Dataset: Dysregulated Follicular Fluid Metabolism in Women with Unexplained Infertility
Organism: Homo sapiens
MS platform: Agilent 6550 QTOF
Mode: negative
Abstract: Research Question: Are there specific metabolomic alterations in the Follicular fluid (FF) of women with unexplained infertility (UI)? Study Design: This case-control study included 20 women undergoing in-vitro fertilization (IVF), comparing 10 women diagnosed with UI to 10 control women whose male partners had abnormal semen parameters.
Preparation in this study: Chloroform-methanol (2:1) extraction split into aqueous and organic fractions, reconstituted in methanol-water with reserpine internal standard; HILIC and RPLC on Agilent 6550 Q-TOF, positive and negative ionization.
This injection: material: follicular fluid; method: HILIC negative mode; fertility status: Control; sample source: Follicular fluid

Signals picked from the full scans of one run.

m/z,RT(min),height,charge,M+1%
152.9835,15.53,5.7e2,-,-
502.2015,15.53,5.7e2,-,-
201.8291,15.53,5.3e2,-,-
123.8985,15.53,4.9e2,-,-
125.8958,15.53,4.2e2,-,-
193.0479,15.56,1.1e3,-,-
402.1282,15.56,9.2e2,-,-
311.1626,15.56,5.7e2,-,-
164.9232,15.56,5.6e2,-,-
451.5721,15.56,4.6e2,-,-
332.0665,15.56,4.6e2,-,-
574.2681,15.56,4.5e2,-,-
235.0045,15.56,3.8e2,-,-
419.0683,15.56,3.7e2,-,-
450.0879,15.56,3.6e2,-,-
429.0677,15.56,3.2e2,-,-
501.0638,15.56,2.6e2,-,-
279.0620,15.63,7.7e2,-,-
187.0680,15.63,6.4e2,-,-
436.0632,15.63,6.4e2,-,-
558.1954,15.63,5.6e2,-,-
431.1658,15.63,5.3e2,-,-
177.9070,15.63,4.1e2,-,-
276.9259,15.63,3.6e2,-,-
325.1791,15.63,3.5e2,-,-
229.1145,15.65,6.9e2,-,-
256.0536,15.65,6.8e2,-,-
442.0618,15.65,5.6e2,2,55
370.1119,15.65,4.6e2,-,-
383.1793,15.65,4.1e2,-,-
372.0959,15.65,3.4e2,-,-
260.8115,15.65,3.0e2,-,-
391.0945,15.67,9.2e2,-,-
450.0626,15.67,5.8e2,-,-
109.0267,15.67,4.5e2,-,-
309.0443,15.67,4.1e2,-,-
343.0688,15.67,3.5e2,-,-
611.1349,15.68,7.1e2,-,-
297.0789,15.68,6.0e2,-,-
153.0179,15.68,5.4e2,-,-
